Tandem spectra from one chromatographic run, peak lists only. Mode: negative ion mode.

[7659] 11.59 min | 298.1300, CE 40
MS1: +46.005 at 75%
M/Z | Abund
----- | -----
184.0427 | 100
184.0149 | 11
183.0112 | 11
182.0257 | 6
166.0322 | 19
133.0130 | 5
96.9667 | 6
90.0364 | 5
81.0624 | 5
61.9872 | 9
60.9738 | 35

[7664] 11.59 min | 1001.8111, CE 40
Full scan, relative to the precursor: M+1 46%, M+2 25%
M/Z | Abund
----- | -----
941.7888 | 100
797.0265 | 8
687.4869 | 13
410.4855 | 7
338.7357 | 7
301.7939 | 24
273.7904 | 7
214.0147 | 8

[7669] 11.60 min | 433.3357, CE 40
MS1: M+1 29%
M/Z | Abund
----- | -----
301.7784 | 12
283.2675 | 7
233.2322 | 7
178.0744 | 5
102.0048 | 5
59.0126 | 100
52.9861 | 5

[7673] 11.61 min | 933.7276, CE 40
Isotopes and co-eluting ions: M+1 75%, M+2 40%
M/Z | Abund
----- | -----
873.7031 | 23
741.6074 | 100
228.7861 | 5
102.3041 | 5
77.6713 | 6
77.1518 | 5

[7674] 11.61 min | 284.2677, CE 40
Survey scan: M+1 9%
M/Z | Abund
----- | -----
284.2676 | 100
187.9286 | 2
79.1069 | 2
61.9872 | 3

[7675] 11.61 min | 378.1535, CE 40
M/Z | Abund
----- | -----
378.1536 | 40
301.7831 | 15
293.1775 | 21
236.1062 | 30
221.1540 | 48
220.1468 | 25
219.7798 | 9
97.8761 | 9
61.9871 | 100

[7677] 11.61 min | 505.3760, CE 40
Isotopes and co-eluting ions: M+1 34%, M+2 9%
M/Z | Abund
----- | -----
445.3541 | 8
331.2665 | 2
301.7829 | 2
59.0126 | 100

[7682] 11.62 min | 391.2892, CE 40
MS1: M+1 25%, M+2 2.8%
M/Z | Abund
----- | -----
59.0126 | 100

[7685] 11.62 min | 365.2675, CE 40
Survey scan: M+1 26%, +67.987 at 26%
M/Z | Abund
----- | -----
365.2669 | 30
301.7982 | 12
297.1530 | 15
283.2646 | 100
151.9888 | 8
96.9590 | 8
59.0126 | 22

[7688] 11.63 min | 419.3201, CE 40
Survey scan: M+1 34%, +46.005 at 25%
M/Z | Abund
----- | -----
301.7993 | 44
255.2333 | 30
186.9432 | 15
117.0410 | 15
61.9874 | 17
59.0124 | 100

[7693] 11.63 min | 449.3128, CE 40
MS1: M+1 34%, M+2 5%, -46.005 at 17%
M/Z | Abund
----- | -----
353.6943 | 50
301.7947 | 100
272.8607 | 55
73.8926 | 45
70.0153 | 45

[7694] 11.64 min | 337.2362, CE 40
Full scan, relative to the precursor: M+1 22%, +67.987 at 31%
M/Z | Abund
----- | -----
337.2379 | 20
301.7894 | 13
267.1648 | 6
255.2329 | 100
96.9590 | 16
59.0331 | 8
59.0127 | 14

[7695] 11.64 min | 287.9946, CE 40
M/Z | Abund
----- | -----
227.9728 | 4
158.9382 | 4
83.1088 | 3
61.9872 | 7
59.0125 | 100

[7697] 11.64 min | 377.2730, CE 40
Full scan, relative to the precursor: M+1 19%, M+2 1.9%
M/Z | Abund
----- | -----
309.1724 | 69
308.4215 | 52
301.7919 | 100
112.3766 | 44
61.9872 | 53

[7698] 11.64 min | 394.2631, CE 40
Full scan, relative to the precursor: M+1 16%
M/Z | Abund
----- | -----
312.1731 | 31
309.1732 | 28
301.8085 | 15
301.7767 | 18
96.9591 | 20
87.8911 | 12
61.9871 | 100
59.0126 | 42

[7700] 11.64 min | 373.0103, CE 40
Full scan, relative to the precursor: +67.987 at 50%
M/Z | Abund
----- | -----
353.1155 | 15
331.2682 | 28
301.7928 | 21
228.9719 | 15
202.2256 | 17
193.8594 | 15
189.9215 | 15
141.0158 | 49
138.0933 | 15
136.9689 | 19
127.0001 | 100
126.9575 | 16
84.0423 | 15
61.9872 | 18
59.0125 | 86

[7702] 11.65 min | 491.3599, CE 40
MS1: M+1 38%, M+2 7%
M/Z | Abund
----- | -----
301.7959 | 100
142.9497 | 50
127.0378 | 48
118.0171 | 50
80.9302 | 40

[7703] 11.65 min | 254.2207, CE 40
M/Z | Abund
----- | -----
254.2204 | 100
186.1131 | 11
139.0203 | 6
136.4833 | 5
94.6669 | 5
81.3508 | 6
53.3998 | 6
50.2338 | 5

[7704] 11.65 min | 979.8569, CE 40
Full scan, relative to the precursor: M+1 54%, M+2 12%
M/Z | Abund
----- | -----
971.8963 | 18
788.7778 | 18
301.7847 | 100
117.0034 | 14

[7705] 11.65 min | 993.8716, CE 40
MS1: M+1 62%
M/Z | Abund
----- | -----
933.6732 | 100
862.7829 | 62
549.3077 | 70
525.2637 | 62
477.2682 | 66
301.7942 | 83
288.9933 | 57
221.1063 | 52
129.0868 | 66
86.0232 | 52

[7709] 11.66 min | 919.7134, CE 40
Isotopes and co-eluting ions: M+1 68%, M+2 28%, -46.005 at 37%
M/Z | Abund
----- | -----
860.3975 | 21
741.6063 | 100
301.8027 | 29
301.7695 | 17
105.9963 | 16

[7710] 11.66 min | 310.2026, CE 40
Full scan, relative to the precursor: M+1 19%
M/Z | Abund
----- | -----
301.7827 | 11
269.7875 | 11
266.2127 | 20
239.8265 | 7
200.0234 | 8
160.0605 | 7
111.0368 | 10
98.0234 | 100
96.9591 | 17
61.9872 | 17

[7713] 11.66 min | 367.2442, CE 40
M/Z | Abund
----- | -----
301.7894 | 100
238.8446 | 45
217.0015 | 50
202.9864 | 48
99.1015 | 37
95.8667 | 41
86.0573 | 49
75.0082 | 39

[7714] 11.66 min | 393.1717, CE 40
M/Z | Abund
----- | -----
350.4329 | 6
335.0331 | 5
333.2658 | 7
325.1848 | 31
311.1681 | 66
302.7899 | 5
183.0122 | 21
135.8752 | 5
93.0987 | 6
61.0171 | 7
60.0161 | 7
59.0126 | 100

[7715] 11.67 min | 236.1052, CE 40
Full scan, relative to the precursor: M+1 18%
M/Z | Abund
----- | -----
236.1050 | 100
215.9874 | 10
192.1152 | 18
177.0921 | 33
148.0517 | 8
146.1053 | 10
69.9526 | 9
59.0130 | 9
50.9452 | 8

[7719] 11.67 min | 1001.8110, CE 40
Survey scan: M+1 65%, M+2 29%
M/Z | Abund
----- | -----
941.7830 | 100
467.1321 | 9
408.7250 | 10
367.9043 | 8
331.7141 | 7
294.8649 | 9
138.9977 | 9
131.0328 | 9
100.9831 | 8

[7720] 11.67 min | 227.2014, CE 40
M/Z | Abund
----- | -----
227.2015 | 100
204.7721 | 6
185.0444 | 7
167.0314 | 6
146.1198 | 5
59.0128 | 9
56.0269 | 7

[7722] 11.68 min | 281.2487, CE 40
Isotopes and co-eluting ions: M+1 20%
M/Z | Abund
----- | -----
281.2485 | 100
116.9713 | 1

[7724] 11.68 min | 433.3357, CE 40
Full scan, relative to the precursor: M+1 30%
M/Z | Abund
----- | -----
351.2500 | 7
301.7823 | 8
283.2613 | 7
264.3282 | 5
205.9729 | 5
132.8753 | 5
105.0527 | 5
101.9218 | 5
88.0512 | 5
59.0125 | 100

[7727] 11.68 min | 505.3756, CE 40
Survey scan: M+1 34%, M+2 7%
M/Z | Abund
----- | -----
445.3527 | 8
301.7924 | 2
59.0125 | 100

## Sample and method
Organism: Homo sapiens
Mass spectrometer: Thermo Q Exactive HF hybrid Orbitrap
Strain: A549
Time: 4 days
Treatment: mock infection (DMEM only)
Material: A549 cells
Project: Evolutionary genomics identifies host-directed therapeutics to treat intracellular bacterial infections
